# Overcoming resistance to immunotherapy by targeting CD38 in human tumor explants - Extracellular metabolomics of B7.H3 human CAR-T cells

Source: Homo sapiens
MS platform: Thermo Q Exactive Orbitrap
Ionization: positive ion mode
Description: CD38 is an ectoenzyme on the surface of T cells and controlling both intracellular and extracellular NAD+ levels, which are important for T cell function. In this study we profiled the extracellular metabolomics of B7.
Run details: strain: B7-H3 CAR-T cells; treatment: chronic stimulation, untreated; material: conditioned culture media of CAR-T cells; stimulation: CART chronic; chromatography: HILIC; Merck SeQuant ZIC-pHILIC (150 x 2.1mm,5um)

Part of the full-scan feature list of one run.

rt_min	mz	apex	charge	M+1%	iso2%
0.40	85.076	5.4e6	-	-	-
0.54	98.071	4.4e6	-	-	-
0.70	130.159	5.1e6	-	-	-
0.88	130.159	4.0e6	-	-	-
1.04	98.071	4.1e6	-	-	-
1.14	118.086	4.2e6	-	-	-
1.61	654.333	5.0e6	1	38	9
1.61	680.481	4.5e6	1	46	10
1.61	663.455	4.2e6	1	47	13
1.69	714.606	2.7e7	1	42	11
1.69	742.637	8.0e6	1	44	11
1.69	399.251	7.5e6	1	17	3
1.69	713.609	6.0e6	-	-	-
1.71	686.574	2.3e7	1	42	10
1.71	393.286	7.9e6	1	24	3
1.71	685.578	5.2e6	-	-	-
1.79	415.212	5.4e7	1	26	4
1.79	432.238	3.4e7	1	26	4
1.79	315.123	1.5e7	1	19	3
1.79	409.180	1.2e7	1	22	4
1.79	119.086	5.3e6	1	9	-
1.79	327.253	4.6e6	1	22	7
1.80	149.060	5.9e7	1	10	-
1.80	332.149	1.3e7	1	18	2
1.84	218.139	7.7e6	1	10	-
1.86	163.076	4.5e6	-	-	-
1.90	367.132	9.6e6	1	20	-
1.92	369.079	4.6e6	1	17	-
1.96	438.169	4.7e6	-	-	-
1.98	160.053	4.2e6	-	-	-
2.00	335.106	1.9e9	1	18	4
2.00	357.088	2.8e8	1	17	4
2.00	352.133	8.7e7	1	17	4
2.00	691.187	6.6e7	1	39	12
2.00	373.062	3.4e7	1	21	10
2.00	161.042	9.0e6	-	-	-
2.00	494.142	4.1e6	1	23	-
2.02	160.043	1.4e9	1	7	4
2.02	176.071	7.3e8	1	11	-
2.02	114.037	1.2e8	1	5	4
